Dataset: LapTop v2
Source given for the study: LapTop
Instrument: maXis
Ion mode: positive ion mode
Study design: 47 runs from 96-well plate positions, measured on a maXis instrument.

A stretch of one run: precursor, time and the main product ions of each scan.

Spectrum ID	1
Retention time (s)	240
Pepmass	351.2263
m/e;abundance
55.971;26
107.084;28
110.086;25
117.069;27
129.074;27
159.042;26
179.138;34
184.993;25
192.134;24
201.087;28
226.812;24
251.122;26
293.165;36
293.710;24
333.203;95
333.239;39
333.280;27
334.207;49
335.094;24
335.195;28
349.162;37
349.202;100
END

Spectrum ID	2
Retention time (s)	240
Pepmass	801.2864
m/e;abundance
109.068;40
129.073;40
161.096;37
165.091;40
175.036;76
177.088;50
181.048;36
184.074;94
191.101;35
199.109;42
205.042;37
211.104;34
227.118;44
320.150;39
325.107;38
337.105;36
385.125;68
399.145;100
408.132;49
435.231;44
479.253;34
483.171;34
END

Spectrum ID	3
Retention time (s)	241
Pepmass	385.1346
m/e;abundance
103.053;58
107.048;48
110.036;47
151.041;48
167.072;100
178.077;78
179.087;60
181.064;63
191.071;50
207.076;54
219.076;67
224.081;53
234.067;80
235.078;61
237.091;72
252.078;91
253.082;51
267.103;58
281.087;55
295.097;49
305.081;59
323.092;59
END

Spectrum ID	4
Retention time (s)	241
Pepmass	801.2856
m/e;abundance
121.066;21
131.088;24
133.066;20
153.052;23
161.099;25
167.069;45
167.108;22
169.082;23
173.058;20
176.047;20
184.073;20
219.065;26
221.142;26
235.158;19
247.136;28
293.153;22
385.125;45
399.136;35
423.201;24
431.151;21
463.266;21
801.274;100
END

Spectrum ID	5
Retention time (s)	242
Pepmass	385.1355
m/e;abundance
153.054;36
165.068;31
166.077;35
178.078;49
181.065;49
189.068;34
191.085;32
194.072;36
195.081;54
205.063;42
206.073;38
207.079;31
221.057;40
224.082;39
233.058;39
235.072;32
237.090;32
251.067;35
252.075;100
265.084;34
295.097;61
305.079;33
END

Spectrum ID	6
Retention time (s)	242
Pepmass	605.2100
m/e;abundance
50.054;38
112.995;41
137.060;66
147.082;38
184.071;49
219.145;40
225.078;38
251.133;43
283.133;37
295.153;48
319.190;54
321.168;43
333.164;44
335.181;61
335.214;52
343.110;42
351.215;46
365.134;68
379.122;51
393.095;40
408.119;64
410.128;100
END

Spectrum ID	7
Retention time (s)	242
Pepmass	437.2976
m/e;abundance
106.043;11
171.115;11
195.064;11
231.166;12
237.118;13
238.135;11
251.125;17
251.160;23
256.206;12
263.170;13
269.028;12
277.145;12
280.129;14
321.165;15
335.198;11
362.169;12
365.012;12
419.277;51
420.271;13
435.233;100
435.268;83
435.354;14
END

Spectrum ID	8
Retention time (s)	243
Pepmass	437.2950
m/e;abundance
95.063;17
146.095;15
155.084;14
167.069;14
181.065;16
204.098;15
207.765;15
213.119;16
215.077;14
223.115;14
235.092;20
251.165;32
252.170;16
269.035;14
307.190;20
321.160;15
335.185;16
377.231;16
419.276;63
420.275;29
434.225;16
435.235;100
END

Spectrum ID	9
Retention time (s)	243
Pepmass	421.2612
m/e;abundance
123.043;41
135.046;28
145.061;18
149.127;22
152.090;30
165.085;22
167.065;26
167.106;27
168.069;31
178.089;21
179.071;21
191.038;22
203.070;19
206.080;19
229.125;21
251.164;38
257.121;19
277.221;23
283.081;19
334.119;18
402.241;20
419.235;100
END

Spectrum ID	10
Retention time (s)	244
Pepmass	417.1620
m/e;abundance
103.055;14
105.071;13
106.045;12
110.037;14
119.046;16
121.066;14
123.046;12
130.038;15
131.051;13
148.051;19
159.041;14
163.075;16
167.070;100
173.063;17
177.058;13
181.049;37
182.056;22
191.069;53
205.055;12
217.088;15
319.191;13
401.243;14
END

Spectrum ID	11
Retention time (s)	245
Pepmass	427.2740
m/e;abundance
105.072;39
106.074;43
121.065;69
147.082;39
158.100;43
159.117;69
160.992;41
161.096;53
165.090;39
167.077;40
181.049;50
181.084;63
185.036;39
204.036;39
214.180;45
223.105;43
226.063;44
226.114;46
239.077;39
259.089;41
360.196;39
425.229;100
END

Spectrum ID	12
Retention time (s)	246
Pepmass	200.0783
m/e;abundance
45.051;10
58.936;12
90.931;13
91.033;10
91.054;100
92.058;14
93.056;8
100.997;11
104.932;11
128.065;9
129.071;10
155.019;8
155.092;9
194.129;8
END

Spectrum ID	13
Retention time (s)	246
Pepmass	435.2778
m/e;abundance
105.071;34
145.102;32
163.074;42
167.066;29
181.090;29
235.094;28
235.129;30
237.109;29
239.125;35
251.141;33
251.151;47
308.901;28
321.166;33
335.180;74
377.224;36
391.237;42
417.257;100
418.259;32
419.279;77
420.281;40
433.219;55
433.254;91
END

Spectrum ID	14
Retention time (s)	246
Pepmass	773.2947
m/e;abundance
119.086;26
149.059;44
159.084;26
167.069;100
168.072;32
177.048;32
181.046;75
191.069;31
193.120;29
205.086;39
209.081;32
215.070;33
248.085;26
295.098;27
323.088;42
329.106;44
335.215;28
339.114;41
357.138;30
367.209;27
397.127;28
563.184;26
END

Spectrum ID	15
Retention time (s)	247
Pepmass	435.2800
m/e;abundance
148.121;26
151.111;32
181.045;32
183.102;35
209.083;26
233.115;34
235.132;40
251.126;42
311.879;28
319.144;36
335.181;72
336.187;29
347.218;29
377.232;41
391.242;50
417.223;66
417.261;34
419.232;32
419.276;63
432.247;31
433.221;100
433.250;96
END

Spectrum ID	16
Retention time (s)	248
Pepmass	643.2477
m/e;abundance
103.053;13
131.050;9
137.062;16
145.065;13
152.049;11
161.061;9
163.075;13
167.070;64
168.074;12
173.061;12
177.055;10
180.082;12
181.049;100
182.053;16
191.070;55
192.072;13
208.071;11
233.080;9
245.077;9
385.121;10
387.142;11
417.153;29
END

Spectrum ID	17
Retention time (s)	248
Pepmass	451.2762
m/e;abundance
193.116;9
225.111;13
251.123;17
251.163;11
267.154;13
305.174;8
306.172;12
309.160;9
333.163;10
335.182;100
336.158;10
336.188;22
349.202;12
375.214;14
377.191;11
378.199;13
393.225;28
419.236;10
433.255;28
448.244;9
449.249;36
449.285;17
END

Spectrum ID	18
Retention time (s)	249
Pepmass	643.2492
m/e;abundance
124.052;13
133.065;18
135.082;11
148.054;14
153.055;10
161.059;10
163.075;16
167.070;98
168.073;12
173.058;21
177.053;11
181.049;100
182.053;12
191.070;66
192.071;10
233.080;22
235.098;16
349.201;10
385.126;9
387.147;14
417.162;19
418.160;10
END

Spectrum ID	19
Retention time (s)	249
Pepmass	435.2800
m/e;abundance
121.042;23
131.085;33
149.060;26
153.055;22
165.074;27
181.046;27
211.115;23
251.124;49
257.073;31
273.144;36
319.161;24
320.157;28
332.072;23
332.217;23
333.198;26
335.182;82
336.182;30
417.261;100
418.262;61
419.277;45
433.223;79
433.257;90
END

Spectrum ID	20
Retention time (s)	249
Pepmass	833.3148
m/e;abundance
109.065;24
133.064;22
151.072;33
155.085;29
167.070;35
175.037;100
181.050;40
181.093;24
191.101;22
205.048;66
213.122;23
308.195;24
309.117;24
419.248;21
421.250;27
429.155;28
435.231;27
435.269;53
453.150;25
454.149;23
635.210;25
831.286;62
END

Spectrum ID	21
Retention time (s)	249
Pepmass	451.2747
m/e;abundance
105.068;11
147.039;12
173.161;10
207.112;10
233.114;10
251.121;21
291.162;12
309.166;23
310.169;13
321.194;11
335.182;100
336.187;28
377.191;23
378.199;14
389.258;10
391.206;11
393.223;22
393.263;11
433.257;23
449.254;27
449.278;21
449.287;16
END

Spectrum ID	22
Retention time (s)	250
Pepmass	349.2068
m/e;abundance
152.080;32
159.122;35
163.978;40
166.101;40
173.090;37
174.093;40
176.038;33
179.051;35
179.083;33
182.148;32
191.033;35
197.060;33
209.115;38
236.139;38
248.129;38
279.125;38
291.170;32
293.216;34
333.212;32
345.376;33
347.143;34
347.184;100
END

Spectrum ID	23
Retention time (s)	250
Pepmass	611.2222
m/e;abundance
123.041;20
137.059;54
151.039;45
153.054;61
163.076;31
165.053;20
167.071;39
173.061;25
181.049;100
191.069;79
234.078;21
252.078;27
265.083;24
280.074;23
294.088;27
295.098;41
323.090;63
324.091;28
353.103;34
354.106;25
355.114;45
387.143;23
END

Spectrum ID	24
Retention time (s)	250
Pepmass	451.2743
m/e;abundance
105.070;16
123.047;17
195.098;20
223.131;15
227.142;16
233.111;17
245.137;16
251.127;53
252.130;18
309.166;40
309.198;20
317.172;14
335.185;100
336.184;18
349.202;14
377.188;23
393.229;28
431.247;18
433.263;35
434.257;14
449.245;66
449.289;32
END

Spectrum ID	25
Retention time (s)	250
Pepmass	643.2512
m/e;abundance
105.070;14
119.082;11
120.016;13
145.065;12
149.056;11
153.061;12
163.076;10
167.070;100
168.080;26
173.057;11
180.070;13
181.049;53
182.051;22
191.072;32
235.098;23
265.084;11
385.121;10
385.163;12
387.144;24
403.208;21
405.193;11
417.152;24
END

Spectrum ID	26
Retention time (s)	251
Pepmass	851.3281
m/e;abundance
121.065;32
122.037;21
131.086;26
149.062;23
163.096;22
167.072;54
181.051;100
191.065;27
203.107;31
207.064;49
209.075;23
219.065;22
221.125;27
333.113;20
385.132;22
416.164;21
417.150;53
435.231;22
453.230;25
641.212;40
807.998;48
809.015;28
END

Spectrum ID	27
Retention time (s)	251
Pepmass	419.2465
m/e;abundance
93.072;24
107.085;39
123.122;24
126.099;24
127.169;26
147.049;23
153.086;27
157.086;77
167.070;80
171.102;74
172.102;30
173.059;37
181.049;48
213.111;68
227.131;91
231.119;100
235.092;51
245.139;57
255.097;23
319.149;32
323.146;26
335.176;38
END

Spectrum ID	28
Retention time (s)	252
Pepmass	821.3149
m/e;abundance
137.061;13
163.076;15
167.070;66
168.071;14
173.058;26
175.075;14
181.049;100
182.054;21
191.072;44
207.065;17
233.079;18
235.090;26
237.074;17
293.078;14
295.096;12
355.120;26
357.129;13
385.127;30
387.146;19
417.151;24
419.242;14
641.218;20
END

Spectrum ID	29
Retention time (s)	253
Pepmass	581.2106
m/e;abundance
125.059;15
151.039;31
153.058;21
167.068;18
252.078;18
263.068;16
265.081;16
267.104;15
293.074;14
295.095;20
323.090;90
324.098;16
355.118;32
356.117;15
379.208;16
405.227;15
463.262;17
465.279;26
466.277;14
523.327;17
578.341;24
579.352;100
END

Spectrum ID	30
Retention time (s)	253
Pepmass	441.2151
m/e;abundance
93.069;10
94.050;7
109.065;10
111.046;7
119.087;12
149.096;7
167.071;9
174.086;7
175.042;7
179.107;7
185.131;7
195.100;7
197.088;7
201.129;10
261.108;37
270.138;7
276.113;7
281.182;7
292.102;7
438.196;8
439.233;8
441.210;100
END

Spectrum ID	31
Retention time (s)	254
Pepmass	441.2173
m/e;abundance
113.056;17
119.084;14
120.081;17
123.048;17
131.053;15
143.088;15
145.044;14
153.097;18
183.937;16
187.038;15
197.077;14
201.019;14
206.051;13
209.123;14
226.994;14
232.131;14
261.110;100
262.113;20
267.129;16
285.140;14
364.120;14
439.273;19
END

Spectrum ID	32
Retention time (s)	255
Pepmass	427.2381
m/e;abundance
95.087;51
111.078;38
114.067;37
116.060;37
117.077;42
143.087;42
156.982;42
159.078;46
159.115;53
163.111;37
201.072;37
205.102;42
211.102;52
213.166;37
219.106;45
224.991;37
225.048;37
227.130;100
247.141;38
275.132;38
315.223;38
353.173;38
END

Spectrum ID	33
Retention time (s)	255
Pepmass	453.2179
m/e;abundance
123.044;17
133.102;19
149.028;15
159.084;21
164.077;14
173.095;13
179.149;14
205.059;13
209.083;22
231.029;25
249.091;13
261.114;21
303.122;13
309.168;21
318.185;14
335.169;13
336.192;15
433.252;24
434.261;16
435.232;13
450.247;20
451.265;100
END

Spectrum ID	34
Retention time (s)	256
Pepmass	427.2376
m/e;abundance
56.904;31
94.025;36
105.072;53
107.047;32
107.086;29
109.065;34
118.041;33
123.045;29
129.023;32
154.071;31
161.130;29
163.075;43
167.067;32
167.100;36
178.173;36
181.057;32
209.123;32
229.093;58
233.073;47
250.081;35
301.190;31
425.239;100
END

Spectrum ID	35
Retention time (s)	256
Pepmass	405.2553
m/e;abundance
91.054;19
97.102;29
103.055;12
105.071;19
107.085;19
121.063;13
125.097;41
126.098;16
142.076;12
153.090;21
155.104;13
167.109;12
171.100;82
173.110;12
217.142;62
227.128;54
228.133;15
241.149;11
245.137;100
259.175;12
369.224;17
387.235;46
END

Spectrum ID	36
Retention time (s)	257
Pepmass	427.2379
m/e;abundance
56.986;33
99.030;43
105.068;51
119.050;34
121.112;30
136.081;30
138.106;36
148.053;32
155.072;34
161.098;38
167.067;42
193.119;46
209.162;33
219.807;33
227.068;32
231.078;58
235.107;33
261.110;31
299.205;32
325.165;36
416.707;32
425.250;100
END

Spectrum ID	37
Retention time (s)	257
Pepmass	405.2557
m/e;abundance
95.087;28
97.102;53
107.085;36
109.066;39
109.103;37
125.097;35
126.099;32
129.074;28
131.087;39
135.078;38
153.090;35
167.184;38
169.056;28
171.102;80
172.102;30
217.142;42
227.126;100
228.129;35
245.140;57
293.217;37
387.239;34
403.208;41
END

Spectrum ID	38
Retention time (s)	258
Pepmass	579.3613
m/e;abundance
149.057;14
163.078;17
184.073;24
207.108;14
307.191;15
337.197;16
357.130;14
363.214;25
377.227;22
419.237;16
437.248;35
463.265;53
464.262;17
465.276;34
466.283;20
479.260;16
521.308;18
523.326;23
559.328;25
561.332;15
563.359;16
577.336;100
END

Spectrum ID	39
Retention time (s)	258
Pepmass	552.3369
m/e;abundance
104.106;38
125.000;39
135.080;34
153.091;25
161.099;28
165.098;34
184.073;96
185.077;27
193.129;39
247.130;29
251.120;35
261.108;41
295.170;38
335.174;33
435.225;29
477.232;33
493.270;34
533.307;28
549.294;43
549.377;100
550.317;49
550.376;49
END

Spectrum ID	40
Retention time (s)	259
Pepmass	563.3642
m/e;abundance
104.106;15
107.048;16
109.105;19
133.030;20
181.046;14
189.094;15
209.076;17
251.125;15
295.157;15
311.134;15
319.201;16
335.089;16
337.192;29
351.190;16
445.251;18
447.274;28
449.278;17
489.323;17
505.312;20
521.289;16
560.329;14
561.336;100
END

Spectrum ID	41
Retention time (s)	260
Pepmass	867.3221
m/e;abundance
117.068;25
121.069;27
133.065;26
151.073;27
157.088;24
165.055;24
167.070;38
173.060;43
179.073;22
181.050;100
191.070;24
195.098;29
207.062;35
225.074;28
233.080;29
248.160;23
263.097;24
385.133;31
386.134;23
417.163;25
451.181;22
641.217;81
END

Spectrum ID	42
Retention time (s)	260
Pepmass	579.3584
m/e;abundance
177.124;16
193.120;20
215.139;15
277.174;18
280.168;14
309.162;15
321.215;21
335.184;17
363.212;25
433.265;15
461.258;19
463.266;55
464.265;15
465.279;18
519.288;24
521.303;26
522.317;21
559.325;14
561.340;29
563.359;17
576.313;21
577.330;100
END

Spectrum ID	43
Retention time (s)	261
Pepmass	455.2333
m/e;abundance
91.054;14
96.117;12
107.088;12
121.103;19
125.094;27
149.097;12
165.049;12
166.084;12
171.101;19
203.148;12
207.117;14
211.095;100
212.099;20
229.116;12
245.141;48
249.085;13
265.012;12
267.121;82
268.120;22
275.050;13
453.240;14
453.286;20
END

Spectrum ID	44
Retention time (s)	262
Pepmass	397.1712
m/e;abundance
46.948;15
119.050;22
129.067;21
139.079;14
145.104;14
151.041;28
162.097;19
163.040;16
165.090;13
173.093;20
175.038;100
176.044;19
178.069;15
193.063;14
202.061;13
209.126;14
221.111;14
231.060;14
241.075;17
245.113;26
327.089;20
394.228;13
END

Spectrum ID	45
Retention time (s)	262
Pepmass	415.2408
m/e;abundance
68.028;35
91.058;33
95.048;42
97.114;39
107.084;49
132.063;35
149.091;53
151.042;33
161.056;49
163.004;34
163.072;36
163.106;40
170.092;34
171.099;100
181.047;53
186.095;33
191.075;35
226.099;37
260.146;54
266.081;34
277.221;35
357.194;37
END

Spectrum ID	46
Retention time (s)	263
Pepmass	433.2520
m/e;abundance
91.049;12
97.101;22
107.089;13
109.101;11
110.141;9
125.096;35
135.080;11
171.102;89
172.106;9
191.105;13
227.128;81
228.130;20
235.093;14
245.138;100
246.142;18
279.160;10
305.175;9
397.219;9
415.219;9
417.262;11
431.239;16
433.252;54
END

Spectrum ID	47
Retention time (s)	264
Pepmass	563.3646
m/e;abundance
123.078;15
133.096;15
203.071;14
209.109;13
263.167;15
267.152;19
279.148;15
292.069;13
335.096;28
336.096;24
363.214;18
373.234;13
377.225;14
433.263;13
449.287;17
450.282;13
487.276;14
505.319;15
507.325;14
545.340;31
560.313;17
561.339;100
END

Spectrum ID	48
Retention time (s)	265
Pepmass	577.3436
m/e;abundance
111.045;30
125.095;32
165.090;27
267.157;33
277.141;30
279.150;29
296.066;30
335.179;38
337.195;39
375.216;44
377.226;37
379.200;38
435.238;32
437.245;34
463.267;52
464.266;36
505.274;34
521.305;44
522.309;29
523.328;33
561.336;63
575.323;100
END

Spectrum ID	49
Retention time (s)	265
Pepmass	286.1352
m/e;abundance
108.051;19
119.033;74
123.118;12
129.908;12
131.062;12
133.048;24
142.123;12
145.092;12
151.042;12
153.078;14
157.162;11
159.053;24
160.063;100
172.059;15
175.053;13
184.058;15
188.049;15
188.073;12
198.079;16
204.050;18
211.057;13
230.064;16
END

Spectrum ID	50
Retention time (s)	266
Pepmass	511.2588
m/e;abundance
106.077;18
115.008;16
131.083;20
137.058;21
145.098;25
149.092;22
166.090;25
205.122;22
211.094;19
227.067;18
249.115;25
253.188;18
259.092;17
265.138;19
267.117;100
301.176;25
323.149;35
335.184;25
363.218;20
371.098;17
509.245;18
509.307;80
END

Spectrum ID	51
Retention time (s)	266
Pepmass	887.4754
m/e;abundance
131.084;8
133.067;7
151.075;11
153.090;7
181.079;9
193.126;10
234.090;8
245.134;14
251.123;8
269.100;8
276.159;9
286.131;8
307.162;8
357.128;8
383.166;9
435.264;9
455.224;100
456.231;26
457.227;9
521.303;8
555.329;7
887.464;8
END

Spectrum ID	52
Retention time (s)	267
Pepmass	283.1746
m/e;abundance
48.024;5
86.864;5
91.054;5
103.058;6
105.071;9
107.049;100
107.087;5
108.052;10
119.035;8
123.080;5
129.071;9
147.083;16
160.062;11
183.075;5
189.129;8
192.175;5
193.152;5
195.119;5
201.185;5
207.141;5
213.128;6
265.102;5
END

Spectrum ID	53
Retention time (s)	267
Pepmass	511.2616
m/e;abundance
91.056;64
109.102;90
121.098;64
129.005;65
146.083;64
163.074;89
163.115;100
169.074;67
173.095;65
179.069;67
186.066;69
189.160;65
233.150;81
267.126;95
268.119;73
275.131;75
323.141;83
479.299;81
498.320;66
508.336;97
509.268;92
509.303;79
END

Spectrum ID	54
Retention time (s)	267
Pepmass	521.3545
m/e;abundance
107.086;14
131.083;12
159.121;13
181.119;17
209.117;16
237.108;11
239.077;15
243.139;12
251.117;12
265.148;13
293.163;12
307.189;12
311.186;14
322.185;11
335.246;14
477.290;19
502.292;15
503.336;17
504.344;14
518.288;12
518.320;23
519.296;100
END

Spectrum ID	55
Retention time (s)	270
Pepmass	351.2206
m/e;abundance
91.011;42
95.065;63
105.005;41
116.066;45
119.089;81
127.059;43
129.066;45
143.085;42
145.066;52
165.072;45
165.115;64
168.031;42
172.089;49
176.072;45
190.231;54
203.099;58
207.085;46
227.144;45
251.130;42
293.170;49
313.091;46
349.198;100
END

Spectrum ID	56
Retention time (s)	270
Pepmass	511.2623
m/e;abundance
104.107;26
124.996;33
131.084;28
135.046;22
137.034;19
143.124;24
149.096;27
167.024;24
168.111;20
174.109;19
178.060;28
184.070;45
189.053;23
193.118;34
217.122;20
218.115;19
265.151;23
291.166;23
331.091;19
351.219;20
448.324;19
509.308;100
END

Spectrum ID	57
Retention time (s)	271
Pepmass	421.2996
m/e;abundance
115.063;14
125.156;12
137.078;18
145.066;11
165.074;17
185.091;12
193.102;12
209.117;15
211.099;12
216.123;14
278.093;11
281.085;18
291.106;14
293.126;14
333.164;12
333.244;12
352.125;28
403.283;21
404.273;15
405.218;14
419.241;100
419.271;67
END

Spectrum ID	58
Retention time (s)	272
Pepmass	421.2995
m/e;abundance
91.054;16
105.072;14
134.873;17
143.082;16
147.123;15
158.106;21
161.108;15
169.095;16
178.075;15
201.036;14
206.087;16
257.102;15
263.125;19
289.148;16
309.109;19
323.133;14
337.095;19
377.270;15
403.282;38
419.205;41
419.242;100
419.277;56
END

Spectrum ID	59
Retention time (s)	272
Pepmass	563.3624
m/e;abundance
145.106;8
149.098;5
151.044;5
167.068;5
184.073;7
193.120;9
201.123;7
251.125;8
323.188;6
363.213;16
421.256;8
447.276;13
449.290;15
450.291;5
463.267;7
464.269;7
505.317;8
545.344;8
547.355;8
548.376;7
561.339;73
563.354;100
END

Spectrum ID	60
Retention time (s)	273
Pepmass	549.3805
m/e;abundance
165.091;6
184.074;11
191.102;9
193.121;11
233.102;6
251.144;6
261.145;5
265.146;9
291.122;5
305.134;6
333.135;8
333.210;5
335.178;13
349.201;8
377.191;6
433.211;5
491.261;6
531.361;9
533.306;5
546.271;5
547.357;40
549.375;100
END
